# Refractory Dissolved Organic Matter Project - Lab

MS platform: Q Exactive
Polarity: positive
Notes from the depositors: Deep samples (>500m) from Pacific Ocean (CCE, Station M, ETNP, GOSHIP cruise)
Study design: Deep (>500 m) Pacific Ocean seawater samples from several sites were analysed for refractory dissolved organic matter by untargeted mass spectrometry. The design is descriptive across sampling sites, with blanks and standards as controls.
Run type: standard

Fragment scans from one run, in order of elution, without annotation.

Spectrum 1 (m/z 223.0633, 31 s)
intense: 223.0603
moderate: 163.0743; 177.0892; 149.0951; 205.0844; 195.1151; 177.0528; 103.8790; 59.0037; 163.1109; 87.0755; 163.0382; 212.0768; 155.9967

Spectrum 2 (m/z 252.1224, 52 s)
intense: 252.1234
moderate: 234.1121; 192.1016; 85.0476; 202.1814; 152.1859; 196.2387; 248.2829; 103.8520; 75.0594; 217.1233; 157.0128; 210.8102; 131.8998

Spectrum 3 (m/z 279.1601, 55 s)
intense: 149.0228; 279.1592; 233.1150; 261.1109; 219.0995
moderate: 233.1513; 170.9534; 177.0898; 247.1300; 203.2193; 173.0946; 236.7405; 65.8899; 148.1244

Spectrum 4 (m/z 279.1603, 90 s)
intense: 149.0224; 279.1581; 219.0996; 219.1366
moderate: 233.1161; 177.0896; 261.1470; 233.1514; 205.0848; 159.9687; 173.0952; 191.1377; 124.1172; 272.2717

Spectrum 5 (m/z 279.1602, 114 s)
intense: 149.0225; 279.1591; 261.1115
moderate: 219.1015; 90.0814; 215.1074; 88.0085; 123.0436; 110.0650; 199.0539

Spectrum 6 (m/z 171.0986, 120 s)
intense: 171.0990
faint: 143.0850; 89.0708; 156.0928; 147.9453; 112.9822; 162.9514; 54.0356

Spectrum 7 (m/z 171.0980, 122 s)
intense: 171.0986
faint: 143.0849; 89.0710; 147.9440; 122.1633; 153.8678; 71.0590; 153.0550; 95.1307; 156.8336

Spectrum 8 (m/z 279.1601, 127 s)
intense: 149.0227; 279.1583
moderate: 201.0899; 233.1141; 219.1002; 125.8802; 228.0814; 191.1049; 50.0542; 208.8025; 120.8988; 262.1462; 219.1381; 121.0409

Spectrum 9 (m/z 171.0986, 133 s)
intense: 171.0992
faint: 89.0709; 156.0931; 147.9448; 139.0389; 77.0260; 165.8204; 123.1371; 63.9639; 78.9851; 147.9695; 157.8104; 72.9812

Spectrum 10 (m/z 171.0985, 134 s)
intense: 171.0988
faint: 89.0705; 143.0850; 156.0942; 152.0290; 72.0444; 108.0370; 126.1279; 147.9447

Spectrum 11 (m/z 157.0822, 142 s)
intense: 157.0829
faint: 144.9653; 133.9742; 126.9549; 115.9637; 151.9604; 133.9498; 142.0783; 129.0693; 98.0068; 139.0745; 152.8506; 114.8436; 55.8915

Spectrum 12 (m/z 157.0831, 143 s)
intense: 157.0830
faint: 144.9655; 126.9549; 142.0770; 133.9744; 151.9601; 133.9493; 115.9633; 85.9947

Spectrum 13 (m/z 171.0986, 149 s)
intense: 171.0984
faint: 143.0849; 156.0925; 89.0706; 147.9439; 165.1531; 61.9316; 106.9926; 155.0419; 60.9730

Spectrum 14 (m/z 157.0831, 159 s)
intense: 157.0829
faint: 144.9653; 133.9742; 151.9606; 126.9555; 115.9640; 129.0697; 133.9499; 142.0774; 124.8369; 64.0964

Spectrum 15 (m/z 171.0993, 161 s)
intense: 171.0991
faint: 89.0706; 147.9453; 156.0935; 143.0852; 104.0162; 147.1720

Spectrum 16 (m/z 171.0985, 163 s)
intense: 171.0976
faint: 89.0700; 143.0839; 156.0921; 70.9855; 114.1242; 73.0981

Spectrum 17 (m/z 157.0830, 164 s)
intense: 157.0829
moderate: 144.9653
faint: 133.9744; 115.9639; 126.9553; 151.9601; 133.9495; 142.0775; 139.0391; 109.1291; 111.0641; 142.9253; 96.9552; 125.8776

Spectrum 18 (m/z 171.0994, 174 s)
intense: 171.0986
faint: 89.0706; 156.0928; 143.0851; 151.1320; 57.8998

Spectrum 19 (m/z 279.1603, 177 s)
intense: 149.0221; 279.1598; 219.1015; 261.1121
moderate: 229.0873; 214.8552; 74.0761; 181.0861; 110.0600; 235.1288; 204.2257

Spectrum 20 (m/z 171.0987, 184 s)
intense: 171.0987
faint: 89.0702; 143.0846; 67.9047; 76.1001

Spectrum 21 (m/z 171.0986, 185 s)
intense: 171.0985
faint: 89.0705; 143.0847; 156.0921; 159.0597; 156.2014; 135.8222; 99.9550

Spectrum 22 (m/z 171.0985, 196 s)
intense: 171.0978
faint: 89.0701; 143.0844; 156.0918; 147.9433; 153.0907; 116.9225; 54.0538

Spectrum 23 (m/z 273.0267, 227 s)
intense: 156.0110; 158.0064
moderate: 273.0267; 108.0439; 157.0146
faint: 116.0273; 118.0229

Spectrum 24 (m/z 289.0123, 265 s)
intense: 158.0061
moderate: 108.0437; 289.0128; 157.0144
faint: 156.0108; 243.0992; 132.0133

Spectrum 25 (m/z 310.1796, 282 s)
intense: 310.1808
moderate: 205.0999; 247.1098
faint: 191.0845; 59.9848; 106.9764; 93.8591; 73.0343; 227.8998; 83.0251; 73.0812

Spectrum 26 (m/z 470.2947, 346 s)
intense: 215.1266
moderate: 303.1794; 259.1531; 347.2052; 435.2601; 133.0836
faint: 149.9930; 89.0587; 84.0314; 333.1878; 418.9734; 294.9679; 119.8839; 260.8993

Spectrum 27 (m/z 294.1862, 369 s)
intense: 58.0647; 294.1848
moderate: 148.1199; 254.2512; 92.9284; 69.8772; 53.8999; 156.1496; 253.7273; 120.1091; 187.9553; 157.8139; 262.1101
faint: 168.8542

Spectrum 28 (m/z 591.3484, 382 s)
intense: 278.1900
moderate: 233.1316; 552.7385; 559.6065; 185.1750; 397.8648; 112.9843; 268.7227; 85.0338; 182.8423; 363.4416; 121.9365; 333.2631; 70.9631

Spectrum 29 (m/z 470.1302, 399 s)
intense: 323.1375; 470.1292
moderate: 202.1218; 324.1451; 307.1426
faint: 295.1449; 292.1575

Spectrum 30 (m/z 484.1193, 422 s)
intense: 323.1377; 484.1186
moderate: 202.1216; 292.1559; 307.1435; 324.1491; 295.1455
faint: 189.1144

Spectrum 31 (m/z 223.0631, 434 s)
intense: 223.0618; 205.1217; 163.1109; 205.0848; 164.9907
moderate: 164.8022; 182.8498; 95.1189; 128.1273; 205.0670

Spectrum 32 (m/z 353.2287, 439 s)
intense: 353.2284
moderate: 208.8858; 145.9595; 265.2034; 196.0667; 258.2664; 110.9231; 85.0285; 127.9922
faint: 58.0091; 58.0236

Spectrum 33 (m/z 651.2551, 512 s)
intense: 337.1221; 336.1185; 338.1246

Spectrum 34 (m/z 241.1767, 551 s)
intense: 241.1767
faint: 213.1272; 84.9569; 226.2095; 86.9777; 135.1130; 91.8915; 168.8098; 189.0335; 126.8510; 82.9055; 187.8830

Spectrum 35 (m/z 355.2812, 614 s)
intense: 355.2811
moderate: 355.2448
faint: 355.3598

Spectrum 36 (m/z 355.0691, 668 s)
intense: 91.0568; 285.0084; 355.0715; 303.0193; 268.9770; 286.9880
moderate: 114.0730; 304.9984; 73.0465
faint: 109.0667

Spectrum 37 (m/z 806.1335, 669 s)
intense: 167.0547; 239.0938; 91.0568; 299.0606; 596.9337
moderate: 149.0442; 462.9461; 301.0569; 480.9580; 168.0547; 240.0949; 169.0509; 241.0909; 300.0609

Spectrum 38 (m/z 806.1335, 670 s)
intense: 167.0548; 239.0940; 91.0567; 299.0606; 149.0445
moderate: 596.9314; 480.9576; 462.9504; 241.0910; 301.0582; 225.0419; 169.0506; 240.0954; 614.9422

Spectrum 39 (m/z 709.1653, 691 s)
intense: 709.1646
faint: 78.9064; 594.4857; 427.8169; 71.0979; 678.2330; 222.1804; 236.0543; 536.1192; 125.9813; 86.9281; 95.0087; 240.0585; 57.9416

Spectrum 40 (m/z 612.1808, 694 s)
intense: 357.0665; 355.0685; 239.0940; 91.0568; 299.0606; 356.0692; 301.0580; 167.0547; 241.0911
moderate: 420.9922; 375.0766; 285.0084; 240.0952; 300.0612

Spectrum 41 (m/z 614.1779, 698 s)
intense: 357.0669; 359.0643; 241.0911; 301.0587; 91.0568; 358.0674; 239.0942; 167.0548; 375.0768; 356.0692
moderate: 240.0947; 355.0689; 169.0514; 302.0587

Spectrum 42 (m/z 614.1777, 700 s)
intense: 357.0663; 359.0635; 91.0567; 241.0907; 301.0584; 239.0946; 358.0666; 167.0548
moderate: 356.0646; 355.0710; 240.0951; 375.0783; 299.0610; 303.0548

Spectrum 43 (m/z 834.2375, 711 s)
intense: 299.0605; 239.0940; 355.0686; 167.0547; 357.0671; 359.0269; 301.0594; 356.0691; 300.0613; 361.0251; 225.0423; 91.0567
moderate: 285.0090; 240.0945

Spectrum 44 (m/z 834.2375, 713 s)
intense: 299.0605; 239.0941; 355.0685; 167.0548; 357.0666; 301.0579; 359.0266; 300.0612; 356.0693; 91.0567; 361.0256; 225.0420; 240.0946
moderate: 241.0912

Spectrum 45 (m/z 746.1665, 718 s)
intense: 167.0548; 299.0606; 239.0940; 420.9917; 91.0568; 418.9937; 301.0582; 300.0613; 419.9947; 536.9665; 241.0909; 240.0953
moderate: 149.0444; 225.0421

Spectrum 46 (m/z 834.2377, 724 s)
intense: 299.0609; 239.0942; 355.0687; 167.0549; 357.0671; 359.0271; 301.0585; 356.0696; 300.0616; 225.0423; 361.0252; 91.0569
moderate: 240.0948; 241.0913

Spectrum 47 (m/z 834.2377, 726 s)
intense: 299.0607; 239.0941; 355.0687; 167.0548; 357.0665; 359.0271; 301.0581; 300.0612; 356.0688; 91.0568; 361.0251; 225.0421
moderate: 240.0947; 360.0276

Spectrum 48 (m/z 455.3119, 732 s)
intense: 315.1555; 329.1740
moderate: 141.1264; 329.1370; 171.0049; 189.0159; 371.1862; 385.1996; 283.9543; 135.0402; 181.1203; 121.1235; 252.7180; 129.8555

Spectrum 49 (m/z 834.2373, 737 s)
intense: 299.0610; 239.0941; 355.0688; 167.0548; 357.0672; 359.0273; 301.0584; 356.0697; 225.0423; 300.0613; 361.0255
moderate: 91.0568; 360.0282; 241.0915

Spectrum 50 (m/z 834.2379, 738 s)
intense: 299.0604; 239.0937; 355.0685; 167.0548; 359.0266; 357.0666; 301.0573; 356.0696; 300.0615; 91.0567; 225.0419; 241.0901; 240.0952
moderate: 360.0262

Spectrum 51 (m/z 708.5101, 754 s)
intense: 495.2635; 551.3257
moderate: 607.3881; 439.2026; 55.0295

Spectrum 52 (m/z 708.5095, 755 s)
intense: 495.2633; 551.3258
moderate: 607.3878; 439.2011; 55.0294

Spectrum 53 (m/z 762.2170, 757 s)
intense: 301.0582; 299.0604; 361.0243; 300.0605; 167.0546; 91.0567; 239.0938; 241.0900; 302.0592; 360.0281; 359.0272; 362.0255
moderate: 169.0507; 114.0727

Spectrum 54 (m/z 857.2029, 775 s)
intense: 857.2021
faint: 469.0870; 789.0344; 777.2955; 434.2621; 831.4880; 484.5256; 442.1365; 403.3621; 254.0853; 254.0629; 489.4645; 631.7880; 70.1030

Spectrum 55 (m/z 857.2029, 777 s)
intense: 857.2020
faint: 163.8987; 302.7191; 104.1444; 447.0805; 569.3481; 357.1389; 580.1262; 481.8179; 372.1320; 609.5433; 161.1040; 686.1265; 206.7955

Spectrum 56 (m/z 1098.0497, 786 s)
intense: 560.5179; 561.5208; 559.5141
moderate: 366.9625; 200.1160; 722.5917; 91.0658; 908.6682; 502.3856; 1049.6860; 515.1335; 737.8236; 287.9516; 55.9765

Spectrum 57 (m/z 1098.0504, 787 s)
intense: 560.5175; 559.5153; 561.5211
moderate: 90.9138; 99.1385; 267.8949; 661.8122; 191.1222; 477.7954; 739.7154; 379.8962; 268.2855; 278.3077; 427.5235

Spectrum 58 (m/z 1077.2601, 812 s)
intense: 1077.2697; 170.7981; 125.1586; 383.8730; 295.0641; 454.8652; 317.3754; 51.8979; 389.9967

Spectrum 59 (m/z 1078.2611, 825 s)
intense: 1078.2585
moderate: 1027.4606; 926.1813; 361.0612; 547.7392; 460.4751; 514.8854; 1039.1770; 149.8064; 118.0707; 52.0561; 111.0963; 307.7796; 141.8211

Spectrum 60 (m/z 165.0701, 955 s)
intense: 165.0693
faint: 137.0958; 137.0594; 147.0798; 123.0797; 109.0640; 119.0849; 147.0427; 105.0689; 109.1001
